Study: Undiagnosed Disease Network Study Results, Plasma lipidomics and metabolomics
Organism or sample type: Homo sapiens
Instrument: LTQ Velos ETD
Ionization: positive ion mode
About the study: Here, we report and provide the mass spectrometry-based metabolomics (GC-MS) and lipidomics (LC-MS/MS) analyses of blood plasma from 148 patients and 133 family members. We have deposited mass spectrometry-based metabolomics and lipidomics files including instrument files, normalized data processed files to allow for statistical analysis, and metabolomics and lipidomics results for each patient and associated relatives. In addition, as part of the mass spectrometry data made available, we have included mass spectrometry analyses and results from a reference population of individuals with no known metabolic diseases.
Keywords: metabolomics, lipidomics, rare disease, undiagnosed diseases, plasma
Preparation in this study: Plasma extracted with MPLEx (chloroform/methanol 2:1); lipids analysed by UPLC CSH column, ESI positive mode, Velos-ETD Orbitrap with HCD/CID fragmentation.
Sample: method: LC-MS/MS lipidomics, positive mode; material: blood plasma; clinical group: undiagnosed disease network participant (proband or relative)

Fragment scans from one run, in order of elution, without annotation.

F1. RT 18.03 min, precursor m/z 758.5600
 Product m/z    Rel. Int.
=========================
    183.9863         1000
    185.0141          232
    186.0515           73

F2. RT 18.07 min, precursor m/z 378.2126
 Product m/z    Rel. Int.
=========================
     97.0603          437
     99.0575          266
    101.1019          251
    113.1116          265
    115.0701          364
    123.0892          220
    125.0657           99
    137.0841           85
    141.0311          191
    157.1850          373
    248.1371          233
    289.9991           93
    315.3218          108
    318.3065          416
    342.3531          127
    343.1782          256
    360.2656         1000
    361.2394          511

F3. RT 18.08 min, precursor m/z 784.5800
 Product m/z    Rel. Int.
=========================
    184.0323         1000
    185.0547          189
    186.0465           39
    643.5146           11
    723.5557           10
    724.5153          118
    725.4830          149
    726.5190           10
    766.7781           16
    767.6309           29

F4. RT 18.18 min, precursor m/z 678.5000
 Product m/z    Rel. Int.
=========================
     95.0853           49
     96.0884           21
     97.1007           30
    109.1011           48
    110.1042           19
    121.1008           33
    133.0870           23
    135.1172           19
    184.0738          133
    209.1906           34
    210.1941           41
    252.2334           22
    253.2520           22
    254.2558           24
    535.4717          108
    536.4772          146
    537.4791         1000
    678.4988           32

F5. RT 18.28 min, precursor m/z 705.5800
 Product m/z    Rel. Int.
=========================
    125.0000           16
    184.0736         1000
    185.0771          259
    186.0779          103

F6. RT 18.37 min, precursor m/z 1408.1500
 Product m/z    Rel. Int.
=========================
    367.2018           13
    685.7002           22
    686.7015           26
    703.7596          946
    704.6949         1000
    705.6664          180
    717.6743           40
    718.7338           50
    806.8967           10
    807.9452           12
    885.3367           11
    886.7968          653
    887.7660          876
    888.7313          184

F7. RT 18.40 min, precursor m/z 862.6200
 Product m/z    Rel. Int.
=========================
    520.5492          349
    538.5079          146
    682.6775           23
    700.7227           30
    844.6819         1000

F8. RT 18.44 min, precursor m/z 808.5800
 Product m/z    Rel. Int.
=========================
    184.1118         1000
    185.0742          179
    186.0813           27
    497.4539           11
    551.3967           12

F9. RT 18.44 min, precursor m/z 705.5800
 Product m/z    Rel. Int.
=========================
    125.0000           40
    184.0735         1000
    185.0771          262
    186.0778          100

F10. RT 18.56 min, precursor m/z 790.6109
 Product m/z    Rel. Int.
=========================
    184.0443          177
    610.7121           10
    649.5392          291
    661.6489           13
    730.7261           11
    731.9881           54
    732.6268         1000
    773.5358           18

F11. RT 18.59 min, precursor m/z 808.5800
 Product m/z    Rel. Int.
=========================
    184.0263         1000
    185.0370          117
    186.1189           20
    667.6191           22
    749.5748           48

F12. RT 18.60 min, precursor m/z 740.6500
 Product m/z    Rel. Int.
=========================
    184.0502         1000
    185.0590          268
    186.0683           82
    555.7572           14
    599.5958           43
    681.6450           11
    710.8785          150
    721.8199           23
    722.7606          156
    723.5345           26

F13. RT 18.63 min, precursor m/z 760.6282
 Product m/z    Rel. Int.
=========================
    146.9821          101
    184.0737          233
    185.0774           48
    186.0779           18
    537.5712           25
    555.5816           21
    576.5572           14
    577.5638         1000
    701.5569          490
    760.6315           39

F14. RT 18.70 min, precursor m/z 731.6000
 Product m/z    Rel. Int.
=========================
    125.0000           20
    184.0735         1000
    185.0772          247
    186.0779          112

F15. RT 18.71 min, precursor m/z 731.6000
 Product m/z    Rel. Int.
=========================
    184.0794         1000
    185.0749          283
    186.1202          111
    682.3904           14
    713.7204          169

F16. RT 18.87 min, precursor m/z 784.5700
 Product m/z    Rel. Int.
=========================
    184.0722         1000
    185.0662          183
    186.0299           42
    497.4291           11
    527.4010           11

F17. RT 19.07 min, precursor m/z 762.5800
 Product m/z    Rel. Int.
=========================
    125.0001           32
    127.0039           12
    184.0737         1000
    185.0773          430
    186.0780          468
    187.0814          102
    188.0826           15

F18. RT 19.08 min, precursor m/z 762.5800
 Product m/z    Rel. Int.
=========================
    184.0987         1000
    185.0656          505
    186.0678          536
    187.0975          103
    188.2255           15
    499.3883           18
    505.4066           12

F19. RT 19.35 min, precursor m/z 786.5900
 Product m/z    Rel. Int.
=========================
    184.0919         1000
    185.0532          204
    186.0862           43
    523.4833           11

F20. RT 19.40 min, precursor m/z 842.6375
 Product m/z    Rel. Int.
=========================
    146.9822          418
    184.0737          295
    241.7700           29
    276.7643           27
    293.7348           33
    330.6807           32
    454.7832           41
    513.2454           47
    637.5198          173
    655.1355           43
    659.5030         1000
    719.2136           32
    756.7698           31
    783.4958          126

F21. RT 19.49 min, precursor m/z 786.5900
 Product m/z    Rel. Int.
=========================
    184.1019         1000
    185.1000          177
    186.1198           33
    523.5209           10

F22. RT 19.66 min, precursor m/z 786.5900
 Product m/z    Rel. Int.
=========================
    184.0934         1000
    185.0585          176
    186.0731           39
    497.4081           12

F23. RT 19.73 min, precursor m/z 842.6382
 Product m/z    Rel. Int.
=========================
    184.1086          102
    532.3755           11
    550.4070           22
    657.7123           28
    659.6037           16
    701.6534           45
    782.7390           85
    783.6483          672
    784.6716         1000

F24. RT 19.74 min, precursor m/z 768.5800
 Product m/z    Rel. Int.
=========================
    184.0437         1000
    185.0293          186
    186.0614           39
    480.3664           15
    481.3695           14
    526.3574           39
    527.3529           76
    528.3421           23
    709.5358           44

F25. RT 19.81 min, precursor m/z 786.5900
 Product m/z    Rel. Int.
=========================
    184.0963         1000
    185.0634          191
    186.0536           43
    743.5150           63
    786.5809          128

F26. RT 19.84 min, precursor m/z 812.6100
 Product m/z    Rel. Int.
=========================
    184.0707         1000
    185.0437          182
    186.1474           30
    523.4727           13
    752.5836           14

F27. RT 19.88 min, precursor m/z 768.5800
 Product m/z    Rel. Int.
=========================
    184.0893         1000
    185.0867          229
    186.0713           74
    481.4343           11
    526.3742           32
    527.3974           59
    528.4234           34
    627.6279           33
    709.5165           91

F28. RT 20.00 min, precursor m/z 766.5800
 Product m/z    Rel. Int.
=========================
    184.0670          146
    526.3940           14
    625.5803         1000
    626.2734           17
    705.6475           26
    706.5883          294
    707.5786          155

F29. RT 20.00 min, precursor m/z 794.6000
 Product m/z    Rel. Int.
=========================
    125.0002           22
    146.9823          195
    184.0738         1000
    185.0774          148
    186.0781           35
    589.5211           96
    590.5245           14
    611.5023          311
    612.5064           47
    735.4955          201
    736.4985           32

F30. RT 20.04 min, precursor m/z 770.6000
 Product m/z    Rel. Int.
=========================
    184.0770         1000
    185.0516          188
    186.0644           34
